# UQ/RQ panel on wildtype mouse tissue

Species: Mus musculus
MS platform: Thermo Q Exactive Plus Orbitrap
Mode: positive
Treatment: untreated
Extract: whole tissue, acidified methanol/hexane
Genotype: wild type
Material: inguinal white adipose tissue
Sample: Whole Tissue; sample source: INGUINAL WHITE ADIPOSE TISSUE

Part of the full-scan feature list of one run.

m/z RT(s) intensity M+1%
791.558 416 1.6e4 -
674.500 417 1.8e4 -
950.707 417 1.8e4 -
856.733 417 1.6e4 -
901.801 417 4.5e4 -
823.616 417 2.4e4 -
759.565 417 2.0e4 -
959.709 417 1.7e4 -
838.626 417 1.6e4 -
650.435 418 2.1e4 -
648.472 418 1.9e4 -
667.452 418 1.7e4 -
626.665 418 1.7e4 -
949.700 418 4.2e4 -
801.594 418 3.8e4 -
811.579 418 3.6e4 -
888.744 418 3.0e4 -
847.629 418 2.0e4 -
810.551 418 1.9e4 -
626.394 418 1.7e4 -
716.555 418 1.6e4 -
777.570 418 1.6e4 -
701.528 418 1.4e4 -
672.539 419 1.7e4 -
873.753 420 1.7e4 -
945.708 420 2.6e4 -
930.663 420 2.4e4 -
861.633 421 1.9e4 -
769.583 421 1.8e4 -
875.813 421 4.4e4 -
836.589 421 1.6e4 -
605.411 422 1.8e4 -
767.529 422 1.6e4 -
814.624 422 1.5e4 -
925.711 423 4.8e4 -
863.652 423 4.5e4 -
857.658 423 4.2e4 58
943.722 423 3.9e4 -
610.590 423 3.3e4 -
878.751 423 2.9e4 -
904.759 423 2.3e4 -
973.759 423 2.3e4 -
737.543 423 2.2e4 -
968.716 423 1.8e4 -
693.474 423 1.6e4 -
743.533 423 1.5e4 -
851.738 423 1.5e4 -
929.668 423 4.2e4 -
671.471 423 3.2e4 -
726.455 423 1.8e4 -
643.438 423 1.4e4 -
800.571 424 1.8e4 -
961.711 424 1.8e4 -
946.728 424 1.7e4 -
672.517 425 1.6e4 -
784.588 425 1.4e4 -
949.687 426 3.4e4 -
801.589 426 3.4e4 -
696.656 426 2.8e4 -
926.702 426 2.6e4 -
856.646 426 2.6e4 -
659.531 426 2.0e4 -
716.552 426 1.7e4 -
621.442 427 2.9e4 -
945.708 427 2.6e4 -
961.726 427 2.2e4 68
812.624 427 1.7e4 -
839.664 428 3.6e4 -
649.450 428 2.6e4 -
827.597 428 2.6e4 -
766.526 428 2.4e4 -
793.578 428 2.3e4 -
788.596 428 2.0e4 60
786.585 428 2.0e4 -
774.576 428 1.9e4 -
795.593 428 1.9e4 -
810.551 428 1.8e4 -
955.708 428 1.7e4 -
746.563 428 1.5e4 -
872.766 428 3.7e4 -
879.630 428 2.8e4 -
619.444 428 2.3e4 -
847.617 428 1.6e4 57
959.718 428 1.6e4 -
746.551 428 1.5e4 -
673.485 429 2.8e4 -
769.597 429 2.0e4 -
817.582 429 1.6e4 -
941.720 429 4.5e4 58
951.699 429 4.1e4 70
859.687 429 2.4e4 -
666.459 429 1.9e4 -
829.621 429 1.8e4 -
973.748 429 1.6e4 -
877.746 430 4.4e4 -
862.785 430 3.9e4 -
785.572 430 3.6e4 -
945.726 430 3.4e4 -
903.669 430 3.3e4 -
842.703 430 3.1e4 -
809.585 430 2.7e4 -
835.579 430 2.6e4 -
944.723 430 2.5e4 -
838.609 430 2.2e4 -
873.763 430 2.0e4 -
726.452 430 1.9e4 -
626.397 430 1.7e4 -
854.729 430 1.7e4 -
791.552 430 1.7e4 -
643.442 430 1.7e4 -
851.715 430 1.6e4 -
699.518 430 1.6e4 -
729.541 432 1.6e4 -
880.749 433 3.6e4 -
675.515 433 1.9e4 -
827.586 433 1.9e4 -
948.724 433 1.9e4 -
757.587 433 2.7e4 -
863.792 433 1.9e4 -
667.455 433 1.9e4 -
759.574 433 1.9e4 -
810.568 433 1.8e4 -
798.574 433 1.6e4 -
953.716 434 3.3e4 53
926.685 434 3.0e4 -
880.641 434 2.4e4 -
944.713 434 2.1e4 -
727.449 434 1.9e4 -
814.631 434 1.8e4 -
672.519 434 1.7e4 -
837.610 434 3.0e4 63
681.486 434 2.7e4 44
626.669 434 2.6e4 49
825.581 434 2.5e4 -
861.625 434 2.5e4 48
644.509 434 2.0e4 -
849.610 434 1.8e4 -
614.485 434 1.6e4 -
957.693 435 1.6e4 -
843.721 436 3.3e4 -
781.596 436 2.0e4 -
829.615 436 1.8e4 54
853.608 436 1.8e4 -
852.731 436 1.7e4 -
755.563 436 1.7e4 -
730.557 436 1.7e4 -
836.765 436 1.5e4 -
610.598 436 2.2e4 -
771.601 436 1.7e4 -
882.678 438 4.8e4 -
945.712 438 2.9e4 -
827.598 438 2.6e4 -
967.704 438 2.2e4 -
859.687 438 2.0e4 -
848.772 438 1.5e4 -
737.545 439 2.1e4 38
810.551 439 1.6e4 -
797.549 439 2.1e4 -
963.705 439 1.8e4 -
653.469 440 2.1e4 46
969.733 440 1.7e4 -
605.416 441 1.8e4 -
660.500 441 1.5e4 -
649.451 442 2.1e4 -
955.285 442 1.6e4 -
600.466 442 1.6e4 -
952.732 442 2.2e4 -
856.636 442 2.0e4 -
956.285 442 1.6e4 -
677.471 443 3.9e4 -
857.661 443 3.3e4 -
954.754 443 2.7e4 -
835.590 443 2.5e4 -
788.598 443 2.1e4 -
851.601 443 1.9e4 -
737.535 443 1.9e4 -
810.568 443 1.7e4 -
781.591 443 1.7e4 -
965.727 444 3.0e4 -
859.672 444 1.9e4 -
642.514 444 1.7e4 -
992.748 444 1.6e4 78
991.736 444 1.6e4 -
670.432 444 1.5e4 -
927.729 444 3.8e4 -
975.769 444 3.1e4 51
901.738 444 3.0e4 -
840.682 444 2.9e4 -
799.569 444 2.9e4 -
639.414 444 2.2e4 41
812.607 444 2.0e4 -
767.544 444 1.9e4 -
942.273 444 1.8e4 -
701.530 444 1.7e4 -
622.433 444 1.5e4 -
704.516 444 1.4e4 -
617.458 444 1.4e4 -
942.762 445 3.5e4 -
811.583 445 3.2e4 -
621.437 445 2.8e4 -
855.625 445 2.8e4 -
965.717 445 3.2e4 -
814.627 445 2.2e4 -
888.777 445 2.2e4 -
786.580 445 1.9e4 -
758.573 445 1.7e4 -
849.615 445 1.7e4 -
817.577 445 1.6e4 -
845.620 445 1.6e4 79
751.524 445 1.5e4 -
631.484 446 2.9e4 -
795.610 446 1.8e4 -
948.705 446 1.6e4 -
699.517 446 1.5e4 -
651.453 447 3.8e4 -
941.739 447 4.2e4 -
652.450 447 4.1e4 -
966.728 447 2.8e4 -
605.550 447 2.1e4 -
829.620 447 1.8e4 56
752.523 447 1.6e4 -
653.458 448 3.4e4 -
823.594 448 2.3e4 -
797.568 448 2.0e4 -
929.266 448 2.0e4 70
793.569 448 1.8e4 -
904.670 448 1.8e4 -
601.518 449 2.0e4 -
648.471 449 1.8e4 -
941.728 450 4.1e4 -
601.533 450 3.0e4 -
853.632 450 2.5e4 -
827.597 450 2.3e4 -
731.562 450 1.8e4 -
975.772 450 1.6e4 78
656.505 450 1.6e4 -
839.668 450 4.2e4 53
967.719 450 2.9e4 -
837.622 450 2.5e4 -
953.718 450 2.5e4 -
944.715 450 2.1e4 -
737.546 450 1.8e4 -
875.741 450 1.5e4 -
929.688 451 3.2e4 67
635.460 451 2.1e4 -
702.406 451 2.1e4 -
957.705 451 1.8e4 -
770.609 451 1.8e4 -
727.466 451 1.6e4 -
737.538 452 1.9e4 -
614.484 452 1.9e4 -
647.476 453 2.9e4 -
610.592 453 2.8e4 -
878.803 453 2.1e4 -
961.713 453 1.5e4 -
786.587 455 1.7e4 -
941.720 456 4.4e4 -
752.507 456 2.1e4 -
783.606 456 2.0e4 -
667.455 456 2.0e4 67
916.251 456 1.5e4 -
851.787 457 2.2e4 -
952.718 457 2.1e4 -
835.587 457 2.1e4 -
874.792 457 2.0e4 -
827.606 457 2.0e4 -
906.658 457 4.5e4 -
926.707 457 3.8e4 -
888.759 457 2.7e4 -
645.455 457 2.6e4 -
745.536 457 1.9e4 -
716.559 457 1.8e4 -
959.702 457 1.7e4 -
788.606 457 1.5e4 -
751.537 457 1.5e4 -
877.804 458 2.4e4 -
737.546 458 2.0e4 -
727.446 458 2.0e4 -
823.595 458 1.8e4 -
747.530 458 1.5e4 -
701.404 458 4.8e4 -
859.683 458 2.1e4 -
864.638 458 2.0e4 -
669.624 458 1.9e4 -
771.602 458 1.7e4 -
674.500 458 1.6e4 -
627.464 458 1.6e4 -
959.721 458 1.5e4 -
950.697 459 2.0e4 -
675.504 459 2.0e4 -
971.725 459 1.5e4 -
943.715 460 3.1e4 -
961.725 460 1.7e4 -
726.452 460 1.7e4 -
640.592 460 2.2e4 -
880.656 461 3.0e4 -
799.576 461 2.9e4 61
879.760 461 2.4e4 -
942.718 461 2.3e4 -
873.758 461 2.3e4 -
963.712 461 1.8e4 -
916.692 461 4.7e4 -
638.609 461 3.1e4 -
621.440 461 3.0e4 -
658.514 461 2.4e4 -
840.684 461 2.3e4 -
853.729 461 1.8e4 -
648.478 461 1.7e4 -
697.654 461 1.7e4 -
803.595 461 1.6e4 -
837.606 462 2.7e4 -
666.643 462 2.5e4 45
838.630 462 2.0e4 -
759.567 462 2.0e4 -
649.449 464 2.4e4 -
702.404 465 1.9e4 -
696.655 465 3.4e4 -
729.422 465 1.6e4 -
840.680 466 2.3e4 -
925.717 467 4.6e4 -
927.703 467 4.5e4 -
613.616 467 3.7e4 -
835.582 467 2.4e4 -
963.725 467 2.3e4 -
653.470 467 2.1e4 -
726.453 467 2.1e4 -
823.592 467 2.0e4 -
950.683 467 1.9e4 -
810.555 467 1.9e4 -
781.600 467 1.9e4 -
829.612 467 1.7e4 -
904.658 467 1.6e4 -
693.472 467 1.6e4 -
951.702 468 3.8e4 58
801.595 468 3.7e4 47
943.720 468 3.7e4 -
872.764 468 3.6e4 42
879.743 468 3.1e4 62
610.592 468 3.1e4 -
821.624 468 2.3e4 66
856.645 468 2.2e4 -
723.508 468 2.1e4 -
769.598 468 1.9e4 -
845.599 468 1.9e4 -
817.588 468 1.8e4 -
961.702 468 1.8e4 -
878.740 468 1.7e4 -
781.587 468 1.6e4 -
968.723 468 1.5e4 -
851.609 468 1.5e4 -
672.537 468 2.0e4 -
853.616 468 1.8e4 -
814.636 468 1.7e4 -
732.546 468 1.6e4 -
755.556 468 1.6e4 -
783.596 469 2.3e4 -
691.495 469 1.5e4 -
727.462 469 1.9e4 -
812.614 469 1.8e4 -
775.574 471 2.8e4 50
757.584 471 2.1e4 -
721.500 471 1.6e4 -
925.699 471 4.8e4 -
813.604 471 3.4e4 -
953.719 471 3.0e4 -
843.722 471 2.9e4 -
645.453 471 2.6e4 -
928.706 471 2.4e4 -
786.586 471 1.9e4 -
632.644 471 1.8e4 -
761.574 471 1.6e4 -
833.597 471 1.6e4 69
959.709 471 1.6e4 -
827.608 472 2.4e4 -
930.662 472 2.3e4 -
666.463 472 2.1e4 -
601.518 472 2.0e4 -
803.604 472 1.5e4 -
809.576 473 1.7e4 -
890.817 473 1.7e4 -
946.729 473 1.6e4 -
877.734 474 2.7e4 -
945.708 474 2.3e4 -
673.492 474 2.3e4 -
648.475 474 1.8e4 -
769.592 474 1.7e4 -
713.430 474 1.8e4 -
781.593 474 1.7e4 -
791.556 474 1.6e4 -
751.528 474 1.5e4 -
861.623 476 2.1e4 -
786.590 476 1.6e4 -
888.757 476 1.9e4 -
955.717 476 1.8e4 -
825.584 477 2.4e4 -
835.581 477 2.1e4 -
900.788 477 1.8e4 -
769.578 477 1.6e4 -
727.448 477 1.7e4 -
902.698 477 1.7e4 -
